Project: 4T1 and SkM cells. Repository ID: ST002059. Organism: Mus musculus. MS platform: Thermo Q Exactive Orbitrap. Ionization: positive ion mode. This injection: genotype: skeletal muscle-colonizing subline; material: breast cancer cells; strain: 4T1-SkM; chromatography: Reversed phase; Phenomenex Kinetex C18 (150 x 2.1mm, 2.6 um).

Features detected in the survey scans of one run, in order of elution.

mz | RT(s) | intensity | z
358.295 | 116 | 2.4e4 | -
106.053 | 116 | 2.4e4 | -
165.127 | 116 | 2.2e4 | -
420.313 | 116 | 2.2e4 | -
344.243 | 116 | 2.1e4 | -
129.091 | 116 | 1.9e4 | -
350.290 | 116 | 2.3e5 | 1
390.248 | 116 | 1.1e5 | -
300.289 | 116 | 7.0e4 | -
198.185 | 116 | 6.2e4 | -
498.282 | 116 | 5.6e4 | -
327.179 | 116 | 4.2e4 | -
199.133 | 116 | 2.6e4 | -
282.279 | 116 | 1.8e4 | -
213.112 | 116 | 4.7e4 | -
300.216 | 116 | 2.8e4 | -
158.964 | 116 | 1.9e4 | -
186.131 | 117 | 4.0e5 | -
299.200 | 117 | 1.4e5 | -
370.258 | 117 | 1.0e5 | -
520.339 | 117 | 9.8e4 | 1
375.213 | 117 | 7.2e4 | -
334.222 | 117 | 4.5e4 | -
343.266 | 117 | 3.9e4 | -
312.250 | 117 | 3.2e4 | -
253.143 | 117 | 2.9e4 | -
133.063 | 117 | 2.8e4 | -
293.210 | 117 | 1.6e4 | -
334.295 | 117 | 2.0e5 | 1
337.237 | 117 | 1.2e5 | 1
431.206 | 117 | 9.6e4 | 1
315.177 | 117 | 9.5e4 | -
293.195 | 117 | 7.7e4 | -
338.253 | 117 | 7.3e4 | -
448.232 | 117 | 6.6e4 | 1
734.569 | 117 | 6.5e4 | 1
814.686 | 117 | 4.7e4 | 1
731.605 | 117 | 4.4e4 | -
761.587 | 117 | 4.3e4 | 1
570.354 | 117 | 3.6e4 | -
372.274 | 117 | 3.2e4 | -
194.139 | 117 | 3.2e4 | -
260.222 | 117 | 3.1e4 | -
445.185 | 117 | 2.9e4 | -
184.206 | 117 | 2.8e4 | -
746.604 | 117 | 2.6e4 | -
811.667 | 117 | 2.3e4 | 1
237.148 | 117 | 2.1e4 | -
341.250 | 117 | 2.1e4 | -
573.302 | 117 | 2.1e4 | -
332.279 | 117 | 2.0e4 | -
390.284 | 117 | 1.9e4 | -
132.003 | 117 | 1.6e4 | -
158.190 | 117 | 1.3e5 | -
476.263 | 117 | 7.6e4 | 1
524.370 | 117 | 2.1e4 | -
526.313 | 117 | 1.6e4 | -
453.188 | 118 | 3.7e4 | -
316.212 | 118 | 2.0e4 | -
253.179 | 118 | 1.5e4 | -
398.290 | 118 | 1.5e4 | -
256.190 | 118 | 1.3e4 | -
139.075 | 118 | 1.1e4 | -
151.112 | 118 | 7.9e4 | -
276.217 | 118 | 7.9e4 | -
169.122 | 118 | 7.6e4 | -
259.238 | 118 | 5.8e4 | -
110.522 | 118 | 4.7e4 | -
191.104 | 118 | 4.4e4 | -
244.227 | 118 | 4.3e4 | -
82.945 | 118 | 2.6e4 | -
351.216 | 118 | 2.6e4 | -
141.127 | 118 | 2.3e4 | -
267.185 | 118 | 2.0e4 | -
93.070 | 118 | 1.9e4 | -
121.974 | 118 | 1.8e4 | -
188.128 | 118 | 1.7e4 | -
133.105 | 118 | 1.5e4 | -
332.331 | 118 | 1.3e4 | -
406.335 | 118 | 1.2e4 | -
75.094 | 118 | 9.7e3 | -
214.180 | 119 | 2.1e5 | -
144.138 | 119 | 1.4e5 | -
786.601 | 119 | 1.2e5 | -
423.288 | 119 | 9.7e4 | -
760.585 | 119 | 9.7e4 | -
227.164 | 119 | 8.2e4 | -
474.269 | 119 | 7.9e4 | -
133.101 | 119 | 6.6e4 | -
813.683 | 119 | 6.1e4 | -
317.196 | 119 | 5.6e4 | -
788.614 | 119 | 5.4e4 | 1
203.933 | 119 | 4.8e4 | -
320.243 | 119 | 4.6e4 | -
339.177 | 119 | 3.1e4 | -
258.206 | 119 | 3.0e4 | -
311.221 | 119 | 2.4e4 | -
236.162 | 119 | 2.0e4 | -
316.248 | 119 | 1.8e4 | -
226.216 | 119 | 1.7e4 | -
270.315 | 119 | 1.7e4 | -
179.143 | 119 | 1.6e4 | -
446.238 | 119 | 1.6e4 | -
374.254 | 119 | 1.5e4 | -
243.159 | 119 | 1.5e4 | -
316.284 | 119 | 1.5e4 | -
184.889 | 119 | 1.2e4 | -
282.910 | 119 | 1.1e4 | -
357.301 | 119 | 1.1e4 | -
747.607 | 119 | 8.8e3 | -
183.989 | 119 | 1.4e4 | -
227.128 | 119 | 1.0e4 | -
331.248 | 119 | 2.8e5 | 1
322.186 | 119 | 2.1e5 | -
295.226 | 119 | 9.4e4 | -
299.110 | 119 | 9.2e4 | -
277.128 | 119 | 9.1e4 | -
350.217 | 119 | 3.4e4 | -
348.274 | 119 | 2.4e4 | -
434.274 | 119 | 1.7e4 | -
230.175 | 119 | 1.6e4 | -
353.230 | 120 | 1.0e5 | 1
313.237 | 120 | 6.8e4 | -
163.112 | 120 | 4.9e4 | -
376.305 | 120 | 4.2e4 | -
239.118 | 120 | 3.6e4 | -
510.391 | 120 | 1.5e4 | -
812.614 | 120 | 1.3e4 | -
474.248 | 120 | 1.1e4 | -
142.948 | 120 | 7.9e3 | -
79.042 | 120 | 5.9e3 | -
301.293 | 120 | 8.3e3 | -
149.023 | 121 | 1.3e5 | -
223.096 | 121 | 7.5e4 | -
190.050 | 121 | 2.5e4 | -
225.196 | 121 | 2.0e4 | -
271.144 | 121 | 1.5e4 | -
199.169 | 121 | 1.3e4 | -
96.922 | 121 | 1.1e4 | -
354.318 | 121 | 8.8e3 | -
246.152 | 121 | 8.2e3 | -
151.148 | 121 | 7.9e3 | -
720.588 | 121 | 3.8e3 | -
261.109 | 121 | 1.6e5 | -
163.075 | 121 | 1.4e5 | -
239.127 | 121 | 1.0e5 | -
431.094 | 121 | 8.2e4 | -
136.022 | 121 | 5.7e4 | -
269.201 | 121 | 2.8e4 | -
85.067 | 121 | 2.5e4 | -
429.190 | 121 | 2.1e4 | -
184.169 | 121 | 1.5e4 | -
838.629 | 121 | 5.2e3 | -
204.933 | 121 | 4.3e3 | -
273.253 | 121 | 9.9e4 | -
273.091 | 121 | 4.3e4 | -
272.222 | 121 | 2.5e4 | -
175.148 | 121 | 2.0e4 | -
232.190 | 121 | 4.7e3 | -
250.177 | 122 | 1.6e5 | 1
193.159 | 122 | 3.7e4 | -
211.169 | 122 | 3.2e4 | -
229.180 | 122 | 2.0e4 | -
223.064 | 122 | 2.0e5 | -
260.222 | 122 | 7.2e4 | -
304.248 | 122 | 4.2e4 | -
255.159 | 122 | 3.9e4 | -
224.063 | 122 | 2.7e4 | -
387.180 | 123 | 1.1e5 | 1
404.207 | 123 | 8.9e4 | -
409.162 | 123 | 6.5e4 | -
214.089 | 123 | 6.4e4 | -
202.180 | 123 | 1.4e4 | -
246.206 | 123 | 1.3e4 | -
105.070 | 123 | 1.0e4 | -
808.582 | 123 | 7.8e3 | -
546.354 | 123 | 4.4e3 | -
112.520 | 123 | 4.4e3 | -
104.107 | 123 | 2.2e5 | -
331.248 | 123 | 8.9e4 | -
279.093 | 123 | 6.6e4 | -
297.133 | 123 | 4.2e4 | 1
353.230 | 123 | 3.1e4 | -
295.227 | 123 | 2.8e4 | -
195.174 | 123 | 2.2e4 | -
170.154 | 123 | 1.4e4 | -
283.190 | 123 | 7.8e3 | -
749.530 | 123 | 3.1e3 | -
300.152 | 124 | 3.3e4 | -
277.095 | 124 | 1.8e4 | 2
443.171 | 124 | 1.3e4 | -
192.138 | 124 | 1.2e4 | -
129.054 | 124 | 1.2e4 | -
147.065 | 124 | 1.0e4 | -
111.020 | 124 | 5.8e4 | -
401.196 | 124 | 9.5e3 | -
225.148 | 124 | 9.2e3 | -
383.243 | 124 | 7.2e3 | -
274.201 | 124 | 6.3e3 | -
496.155 | 124 | 5.7e3 | -
